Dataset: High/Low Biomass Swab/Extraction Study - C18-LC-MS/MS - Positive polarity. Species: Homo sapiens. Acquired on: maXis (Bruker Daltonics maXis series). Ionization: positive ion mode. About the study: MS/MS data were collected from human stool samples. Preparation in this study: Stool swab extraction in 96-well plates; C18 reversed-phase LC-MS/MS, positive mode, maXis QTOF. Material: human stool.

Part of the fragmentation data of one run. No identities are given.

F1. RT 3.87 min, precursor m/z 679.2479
163.0804,9; 172.7928,10; 181.1260,11; 281.0671,10; 327.0388,9; 335.1844,51; 337.1032,81; 337.1489,13; 337.1911,12; 338.1138,13
339.1015,9; 351.2124,26; 355.0887,9; 357.1370,10; 361.1632,10; 362.1670,11; 365.1371,100; 365.1955,11; 366.1372,27; 366.1916,10
367.1634,12; 367.2050,14; 416.6527,9; 491.1662,13; 499.1428,9; 506.7225,10; 602.8721,12; 640.1713,10

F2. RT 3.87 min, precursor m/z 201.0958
91.0548,58; 95.0863,42; 99.0785,57; 101.9487,49; 105.0331,44; 109.1022,57; 110.1034,60; 130.0083,53; 131.9721,47; 137.0983,61
141.0873,44; 143.9993,42; 149.0046,51; 150.0183,50; 155.0182,100; 156.0264,55; 158.0470,58; 159.0509,48; 159.1462,53; 170.0466,68
170.0751,56; 182.1255,53; 182.1711,77; 183.1492,50; 189.0153,51; 194.1004,52; 197.0784,45; 201.0946,59

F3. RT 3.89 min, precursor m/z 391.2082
95.0849,12; 99.0824,10; 111.0463,11; 116.0737,10; 125.0965,10; 127.0772,10; 181.0484,20; 188.1116,10; 200.0720,11; 209.0816,10
213.0880,10; 222.0526,12; 222.9601,10; 244.0918,10; 245.1428,20; 251.1263,18; 259.1365,11; 285.1616,10; 289.1472,10; 290.1251,14
291.1364,10; 294.1417,10; 344.1777,10; 373.1889,27; 375.2148,13; 389.1989,13; 389.2505,16; 391.2086,100

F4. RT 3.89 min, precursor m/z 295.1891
108.0539,49; 121.1002,89; 125.0999,53; 127.1161,48; 139.0490,61; 148.1200,46; 151.1039,47; 163.0169,47; 165.0693,56; 166.0517,50
181.1261,52; 192.9360,50; 204.0922,46; 207.1055,46; 209.1179,99; 210.1207,46; 217.0622,46; 217.1204,46; 233.1103,61; 251.0584,46
251.1605,100; 253.0596,49; 276.0464,51; 277.1111,64; 279.1977,49; 285.1245,51; 293.1400,51; 295.1872,69

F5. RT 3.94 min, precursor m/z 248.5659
109.0315,18; 124.0856,30; 145.1011,17; 149.0675,22; 153.0603,20; 155.0542,19; 159.1234,23; 167.0497,17; 177.0894,23; 178.9782,18
181.0135,17; 186.0718,22; 186.1559,17; 191.1394,19; 201.0417,19; 204.0764,17; 214.0321,22; 215.1126,24; 223.0430,19; 225.0190,22
228.0743,24; 230.0694,23; 232.1246,24; 236.1205,21; 237.0558,100; 237.1557,20; 238.0643,25; 246.0604,31

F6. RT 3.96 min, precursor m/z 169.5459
81.0675,18; 91.0508,13; 93.0346,21; 97.0642,20; 97.0995,16; 109.1001,18; 125.1022,18; 127.9783,19; 128.0188,17; 131.0509,24
133.0798,14; 133.1012,20; 135.0804,16; 140.0284,36; 140.0801,22; 147.1440,16; 151.0086,16; 153.0949,18; 157.8595,14; 158.0399,37
159.0408,16; 167.0437,100; 168.0380,25

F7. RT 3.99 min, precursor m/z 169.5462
91.0559,27; 102.0200,12; 104.9269,14; 105.0312,15; 108.8574,12; 119.0660,13; 119.9353,14; 123.1111,14; 125.1356,13; 129.0174,12
129.0948,17; 139.0384,13; 143.0014,12; 145.0582,17; 146.0513,15; 147.9765,21; 149.0251,15; 149.9794,12; 153.0251,23; 154.0658,12
155.0636,18; 156.0364,18; 157.0339,15; 158.0370,14; 158.0565,13; 161.0632,12; 167.0439,100

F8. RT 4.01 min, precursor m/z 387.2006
89.0998,36; 123.0493,33; 125.0600,59; 125.1001,36; 143.0679,64; 143.1013,33; 151.0869,34; 155.1090,39; 157.0838,38; 163.1161,50
197.1232,38; 198.8857,38; 218.1123,34; 224.1762,39; 269.1469,34; 272.1233,36; 284.2710,40; 304.0651,37; 305.1408,35; 335.2237,42
339.0666,34; 351.2215,66; 353.1907,51; 367.1674,34; 385.1680,57; 385.2252,65; 385.2944,48; 387.1953,100

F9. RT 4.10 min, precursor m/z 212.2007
93.0772,14; 99.0606,15; 105.0321,35; 125.0621,13; 125.9870,15; 145.0390,17; 149.0593,100; 149.1307,14; 153.0861,14; 155.1451,15
167.0344,16; 167.0704,13; 175.1477,13; 178.0779,15; 179.7799,13; 183.1356,14; 188.0843,17; 189.0699,15; 191.0242,14; 191.0719,14
193.2399,19; 194.1336,16; 199.1267,19; 200.1014,15; 201.1023,20; 209.0874,13; 210.0996,19; 212.2018,80

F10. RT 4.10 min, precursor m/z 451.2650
135.0851,9; 165.0898,15; 183.0980,11; 213.1156,20; 224.0777,9; 225.1087,8; 227.1306,13; 235.1425,8; 245.1439,9; 261.1112,14
265.1393,9; 276.1026,10; 289.1675,10; 290.1014,8; 293.1299,11; 304.2001,8; 307.1547,9; 337.1068,17; 357.1334,8; 389.1013,9
391.2121,12; 393.2255,9; 431.2211,10; 431.2639,8; 448.6853,9; 449.2184,21; 449.2546,35; 451.2670,100

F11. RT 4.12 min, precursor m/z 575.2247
131.0464,4; 134.0288,5; 195.0627,4; 215.1449,5; 233.0874,6; 242.8199,4; 261.1103,35; 262.1141,6; 269.1401,4; 314.0997,4
316.9108,5; 335.1783,8; 335.2166,4; 336.9024,4; 337.1054,100; 337.1884,5; 338.1111,23; 339.1962,7; 340.0737,8; 340.1728,4
352.0791,4; 353.0945,4; 358.0826,12; 359.1916,4; 365.1383,6; 379.1534,4; 382.1246,5; 443.1602,4

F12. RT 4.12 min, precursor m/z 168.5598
104.9292,17; 105.0342,98; 105.9500,18; 106.0383,26; 107.0374,15; 112.9920,28; 115.0088,62; 116.0009,17; 116.9643,21; 128.0206,18
130.9827,28; 131.0009,14; 133.0179,15; 136.0573,22; 146.9512,17; 149.9525,14; 149.9720,24; 150.9329,14; 157.0505,100; 158.0720,21
166.0184,15; 167.0396,15

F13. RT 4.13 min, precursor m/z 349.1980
99.0408,28; 109.1026,20; 114.0944,26; 123.0823,22; 125.0933,27; 137.0936,18; 147.0789,18; 151.0966,27; 153.0711,20; 158.0595,18
165.0923,19; 184.7968,24; 190.0636,20; 191.0654,19; 195.1294,18; 203.0682,17; 247.1548,18; 259.0470,17; 262.0476,17; 267.1164,20
285.1549,21; 293.2108,25; 295.1724,18; 305.1753,17; 333.2168,29; 341.1378,17; 347.1868,31; 349.1991,100

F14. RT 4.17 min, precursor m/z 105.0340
83.5131,10; 105.0350,100

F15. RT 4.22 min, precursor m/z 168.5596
91.0526,8; 96.9937,8; 104.9759,6; 105.0330,100; 106.0364,11; 106.0583,13; 107.0867,11; 109.1083,10; 112.9918,8; 115.0052,9
124.0081,9; 128.0164,8; 129.0194,9; 130.9962,7; 135.0560,9; 139.0418,8; 141.0889,8; 148.0464,18; 149.0480,9; 150.1326,10
152.0461,7; 157.0512,39; 158.0542,8; 160.9886,7; 165.1739,7; 166.0560,32

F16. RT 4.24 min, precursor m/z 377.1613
89.0565,15; 105.0315,27; 111.0797,13; 141.0912,14; 163.0777,13; 171.1006,16; 178.9995,12; 183.1220,18; 185.0967,14; 195.1264,13
197.0809,12; 208.0879,14; 218.1001,14; 225.1562,13; 229.0813,13; 235.0922,13; 241.1619,12; 245.0772,13; 257.0697,12; 257.0984,13
258.1011,100; 259.1011,26; 266.1053,16; 277.0792,14; 295.0796,19; 323.2204,13; 355.2156,17; 375.1831,15

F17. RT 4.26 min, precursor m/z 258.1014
82.0532,21; 91.0527,21; 93.0671,19; 99.0453,18; 106.0420,38; 109.1000,19; 127.0801,19; 137.1331,17; 157.0860,16; 160.9872,24
163.0775,36; 164.0792,51; 170.1190,19; 176.0248,22; 180.0118,21; 187.1474,18; 188.0324,22; 199.0396,16; 207.1054,16; 213.0443,17
215.0164,18; 216.0585,21; 217.1440,21; 221.1556,19; 236.1250,19; 238.0935,17; 240.1300,29; 258.1027,100

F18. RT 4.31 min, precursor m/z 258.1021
86.1111,28; 105.0358,35; 129.0917,21; 140.0776,26; 158.0543,26; 163.0810,39; 164.0777,47; 165.0819,23; 179.0011,25; 192.1136,27
197.1339,21; 206.0822,28; 209.1245,22; 212.2035,21; 214.0553,28; 215.0197,31; 226.0999,32; 227.0036,24; 227.1384,24; 228.0953,24
229.1143,21; 230.0693,22; 237.1114,27; 240.1234,22; 241.1319,29; 249.1025,22; 256.0919,22; 258.1047,100

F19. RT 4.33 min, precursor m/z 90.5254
79.0186,100; 80.8581,3; 83.3858,5; 85.5199,25; 88.0230,78; 88.3412,20; 88.5281,39

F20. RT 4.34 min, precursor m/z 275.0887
105.0350,28; 119.0892,20; 133.1072,22; 147.1221,25; 157.0884,24; 161.0982,24; 167.0727,30; 171.1031,24; 174.0755,23; 175.0685,25
178.9994,24; 183.0843,24; 186.9814,27; 191.0706,24; 191.1036,19; 214.1200,39; 225.0994,33; 229.1203,24; 230.9567,25; 239.1653,23
240.0547,28; 241.0692,25; 249.1338,21; 253.0814,25; 256.0951,24; 262.1470,21; 273.2093,19; 275.0902,100

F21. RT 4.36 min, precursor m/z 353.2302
107.0826,23; 111.0755,27; 163.0742,25; 171.1292,25; 187.1206,51; 187.1451,30; 188.1305,22; 209.1127,24; 213.1111,27; 221.1468,24
222.0998,22; 235.1789,24; 287.9615,23; 293.1432,23; 299.2028,26; 301.2180,26; 305.1750,24; 310.1888,26; 313.0573,29; 322.2310,23
329.1234,22; 332.2110,22; 335.1600,23; 335.2309,29; 344.1369,22; 351.1781,33; 351.2095,39; 353.2296,100

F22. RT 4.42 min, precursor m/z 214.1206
85.9600,13; 93.0710,19; 105.0331,15; 109.0606,13; 120.9935,14; 125.9843,27; 133.0981,14; 135.0758,14; 143.9944,17; 149.1331,16
155.1117,22; 162.0187,21; 165.0770,17; 167.0677,17; 169.1144,13; 178.0380,15; 180.0999,15; 186.0828,16; 190.0914,21; 192.1056,14
193.0022,15; 195.0967,15; 196.1248,19; 197.0252,15; 198.0479,21; 202.1229,20; 209.0413,16; 214.1177,100

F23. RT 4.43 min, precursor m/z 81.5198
79.0166,100; 80.0165,55

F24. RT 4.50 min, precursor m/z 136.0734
90.9862,27; 94.0651,27; 115.0476,27; 136.0729,100

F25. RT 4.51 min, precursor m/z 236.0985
97.0981,21; 98.1189,12; 123.0822,12; 125.0949,19; 139.0442,18; 145.0867,14; 155.0988,12; 163.0549,12; 163.0930,12; 165.0207,11
174.9976,13; 176.0565,13; 176.0750,11; 177.0853,13; 179.0767,15; 189.0124,13; 194.1196,11; 199.0648,28; 205.0818,13; 209.0469,40
214.1136,19; 215.1156,19; 215.1389,11; 223.1352,12; 227.0588,21; 228.0594,13; 234.1434,12; 236.0988,100

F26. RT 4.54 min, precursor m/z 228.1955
74.9557,43; 95.0826,89; 96.0521,42; 109.1029,55; 111.0827,42; 119.0845,78; 121.1006,52; 135.1154,43; 149.0577,100; 151.1131,75
167.0676,57; 171.0979,49; 184.0945,49; 185.0831,54; 187.0548,60; 187.1255,50; 193.1189,69; 193.1630,43; 195.1096,47; 207.0938,55
209.1572,69; 211.1381,71; 211.1672,81; 212.1721,46; 213.0790,44; 217.1117,46; 219.0612,50; 222.0049,46

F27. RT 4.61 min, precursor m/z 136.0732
81.0781,26; 89.0602,41; 94.0651,29; 96.9916,37; 107.0825,32; 124.0523,45; 126.0444,51; 133.0360,41; 136.0741,100

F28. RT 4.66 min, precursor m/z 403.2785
84.9930,7; 98.9754,6; 132.0679,11; 149.0614,6; 159.0181,6; 171.1006,7; 171.1370,9; 211.0639,7; 211.0986,12; 212.1004,7
217.1440,10; 226.2167,100; 227.2194,15; 228.2184,7; 229.0752,6; 229.1117,7; 244.1240,6; 244.1588,6; 245.1364,10; 270.2393,7
349.7026,7; 355.1065,8; 382.7035,7; 383.2521,6; 387.2395,7; 393.6635,6; 401.1862,6; 403.2750,15

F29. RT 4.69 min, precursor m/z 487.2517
109.1021,30; 133.0975,31; 147.0716,34; 171.1040,38; 190.0936,30; 209.2108,35; 227.1301,100; 229.0770,30; 232.1246,35; 241.0755,55
251.1291,36; 256.1239,31; 260.0814,31; 261.1097,42; 267.1279,31; 289.1774,31; 310.1619,30; 357.2232,30; 369.2575,30; 390.1803,49
415.1496,30; 448.3186,36; 449.2410,41; 451.2827,32; 452.2802,31; 469.2456,51; 471.3131,41; 485.2104,52

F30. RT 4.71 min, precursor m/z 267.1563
117.0911,40; 121.0985,29; 135.0860,38; 137.0955,26; 147.0836,29; 150.0474,37; 151.1160,35; 160.0553,32; 162.0966,29; 162.1295,26
163.0742,31; 177.1280,33; 179.0660,29; 184.0730,35; 186.1125,26; 194.0893,27; 200.1294,30; 220.1662,38; 223.0846,38; 224.1549,27
225.2338,26; 234.2225,27; 236.0883,36; 249.1492,43; 251.1991,56; 254.1042,31; 259.0819,29; 267.1539,100

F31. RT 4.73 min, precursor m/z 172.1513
99.0803,6; 101.0852,12; 101.9747,14; 109.0977,8; 112.0878,10; 114.0936,14; 119.0875,6; 122.0897,8; 125.9597,8; 126.0914,8
128.1070,40; 129.1098,6; 130.1125,7; 132.0039,7; 137.0958,6; 140.1082,6; 142.1231,20; 143.1222,11; 143.1439,6; 149.0165,9
150.0168,8; 154.1279,11; 155.1058,8; 156.1394,16; 162.0106,7; 166.1541,7; 168.1358,7; 172.1521,100

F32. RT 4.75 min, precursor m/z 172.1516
87.0436,13; 95.0900,11; 96.9937,13; 101.0833,17; 109.1030,16; 110.9729,12; 113.0974,15; 113.1311,16; 122.0170,11; 122.9874,17
125.0932,12; 127.1093,13; 128.1133,15; 129.1128,27; 129.9720,10; 130.9826,14; 132.0051,25; 132.0291,11; 140.1036,11; 142.1221,18
144.1328,14; 150.0135,11; 153.1293,23; 155.1038,10; 156.1355,16; 157.1359,11; 170.1476,12; 172.1510,100

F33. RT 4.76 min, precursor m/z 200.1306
91.0539,96; 102.9690,25; 105.0301,60; 105.0677,45; 107.0476,75; 109.0271,83; 109.0502,71; 114.0901,73; 115.9730,38; 120.9891,99
128.0705,62; 135.0757,22; 135.1196,45; 141.0489,40; 155.0221,42; 156.0238,65; 158.1519,42; 158.9705,53; 159.9723,78; 160.9873,78
180.0705,77; 180.9547,39; 180.9948,55; 181.0884,86; 187.1311,38; 188.0979,100; 191.1010,74; 198.0815,58

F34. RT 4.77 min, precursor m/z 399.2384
95.0485,39; 115.0945,49; 117.1061,33; 125.0953,36; 137.1190,41; 151.1501,37; 155.1119,37; 159.0832,35; 163.1106,57; 178.0776,39
189.0861,33; 193.1214,35; 201.0078,35; 211.0639,34; 212.1375,32; 219.1019,43; 227.1291,100; 265.0165,42; 269.1006,36; 303.1256,34
357.1779,37; 362.1096,34; 362.2118,33; 370.1556,35; 379.2444,50; 380.2337,51; 383.1742,43; 399.2389,91

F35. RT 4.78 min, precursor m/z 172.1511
101.0812,22; 110.9288,21; 113.0306,18; 113.1321,41; 114.0909,40; 114.1346,21; 116.0264,31; 122.0872,20; 125.0953,17; 128.1084,23
136.9398,17; 140.1082,21; 141.0747,21; 142.1230,46; 146.0630,21; 149.0577,27; 150.0206,18; 153.1021,24; 153.1295,20; 154.0778,22
155.1086,22; 159.0556,24; 160.0728,25; 162.0763,24; 162.8162,20; 163.0979,24; 170.0541,21; 172.1540,100

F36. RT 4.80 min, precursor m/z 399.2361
97.1002,62; 129.0530,30; 151.1083,50; 155.1257,28; 163.0741,52; 167.0339,29; 184.0834,34; 184.1440,29; 195.0705,34; 195.1760,29
209.1100,30; 213.1232,29; 219.1051,30; 245.1359,52; 254.2431,38; 255.1792,29; 259.0878,28; 272.1911,34; 277.1633,30; 303.1286,33
314.2045,31; 337.1013,37; 352.2944,31; 365.2348,30; 379.2449,38; 381.2461,32; 384.2601,31; 399.2374,100

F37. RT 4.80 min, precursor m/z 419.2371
112.0034,11; 125.0944,14; 130.0873,11; 142.1202,12; 149.0551,11; 149.0915,11; 156.1079,13; 191.0648,13; 212.1018,11; 225.1485,19
227.1265,22; 233.0398,11; 235.0869,11; 276.2869,11; 284.1310,13; 327.1923,11; 368.2259,10; 379.1367,11; 399.2356,11; 400.2340,15
400.7157,12; 401.2133,18; 401.2441,28; 402.3332,10; 416.2538,13; 417.2169,18; 417.2587,16; 419.2403,100

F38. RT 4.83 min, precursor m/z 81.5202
79.0168,100

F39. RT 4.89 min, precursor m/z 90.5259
79.0172,65; 79.5229,34; 88.0216,100

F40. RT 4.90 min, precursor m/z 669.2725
123.0867,9; 173.0908,11; 184.1379,6; 202.1484,6; 209.1273,6; 227.1427,18; 287.1560,14; 337.1028,23; 347.1348,7; 349.8442,8
353.1118,7; 353.1905,12; 369.1788,12; 407.1942,7; 489.2101,8; 490.2092,9; 510.3764,8; 524.1813,7; 549.2286,16; 588.2048,7
609.2452,23; 610.2582,7; 611.2582,9; 623.3583,7; 631.3930,7; 667.2582,6; 667.3582,10; 669.2761,100

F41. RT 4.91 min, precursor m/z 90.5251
79.0217,47; 88.0240,100; 90.5260,34

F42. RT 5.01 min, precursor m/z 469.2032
93.0729,6; 105.0690,12; 111.0792,5; 119.0862,7; 143.0987,5; 147.1187,21; 148.1196,12; 155.1067,5; 163.0854,5; 175.1107,5
183.1033,10; 195.1262,6; 227.1345,7; 233.1558,5; 262.1440,6; 289.1336,8; 349.1653,13; 367.1060,5; 390.1804,5; 409.0899,5
409.1848,24; 410.1826,5; 433.2620,6; 451.2619,5; 451.3114,5; 467.2567,7; 467.2840,9; 469.2048,100

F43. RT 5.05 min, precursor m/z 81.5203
79.0183,100

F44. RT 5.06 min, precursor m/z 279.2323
85.0646,64; 97.0916,60; 106.0625,65; 110.1054,50; 121.0592,56; 122.1027,61; 125.0621,53; 125.1422,53; 127.1121,61; 135.0642,56
137.0470,50; 142.1277,59; 155.0692,57; 161.1337,56; 167.1047,79; 175.1160,59; 176.0988,51; 194.1668,50; 206.1024,68; 208.0794,68
214.0933,82; 237.0487,53; 245.2050,56; 262.1215,61; 264.0984,60; 268.1201,53; 268.1461,56; 277.2155,100

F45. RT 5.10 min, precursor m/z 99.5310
87.0046,92; 97.0309,100

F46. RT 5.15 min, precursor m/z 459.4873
95.0881,3; 97.1033,3; 109.0979,5; 127.0443,2; 149.1306,4; 164.0847,3; 211.1051,2; 212.2358,10; 230.1448,3; 230.2485,100
231.2504,27; 231.2919,3; 254.9956,2; 261.1047,4; 262.1343,2; 332.2110,3; 347.2198,3; 349.2084,3; 356.1719,2; 358.2085,2
373.1393,5; 391.1487,9; 396.1448,3; 414.1645,4; 415.1562,2; 430.7751,2; 434.1696,2; 459.4883,16

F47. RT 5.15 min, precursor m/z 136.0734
109.0772,16; 136.0735,100

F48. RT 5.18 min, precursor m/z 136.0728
91.0546,74; 115.0520,23; 119.0593,77; 136.0742,100

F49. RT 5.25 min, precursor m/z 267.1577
85.1012,15; 109.1089,18; 121.1045,21; 128.0794,14; 136.0618,16; 139.1122,17; 151.1160,14; 152.0437,18; 155.1124,22; 160.9873,18
171.0798,18; 172.1000,29; 181.1660,18; 183.1059,18; 189.1372,23; 191.0872,14; 198.9947,18; 203.1757,17; 204.1262,18; 205.2013,19
209.1188,17; 213.1140,15; 231.1382,15; 241.1126,19; 249.1430,16; 249.1869,20; 251.1968,16; 267.1589,100

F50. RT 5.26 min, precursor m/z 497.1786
107.0887,4; 109.0647,4; 123.0844,5; 149.0966,5; 193.1291,4; 195.1034,5; 221.1585,8; 228.0622,4; 233.0779,4; 274.1006,4
277.0663,7; 277.1141,4; 277.1406,5; 277.1870,4; 279.1898,4; 281.1599,4; 291.1958,4; 292.2043,4; 295.1889,14; 317.1192,5
334.1596,4; 353.3033,4; 375.1395,4; 381.0959,9; 468.2533,4; 494.8824,4; 495.2979,5; 497.1776,100

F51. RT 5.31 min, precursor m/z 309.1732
81.0675,25; 83.0903,28; 85.0983,25; 95.0857,28; 109.1010,100; 114.0859,42; 123.0824,33; 123.1205,37; 142.9396,39; 159.0835,26
167.1013,26; 175.1171,26; 179.1461,31; 183.1719,83; 184.1771,31; 200.1156,32; 206.9969,31; 207.1056,25; 211.1654,27; 213.0823,29
220.0633,25; 255.1387,31; 263.0753,25; 264.2052,30; 265.1044,31; 271.1663,24; 280.1512,50; 291.1953,54
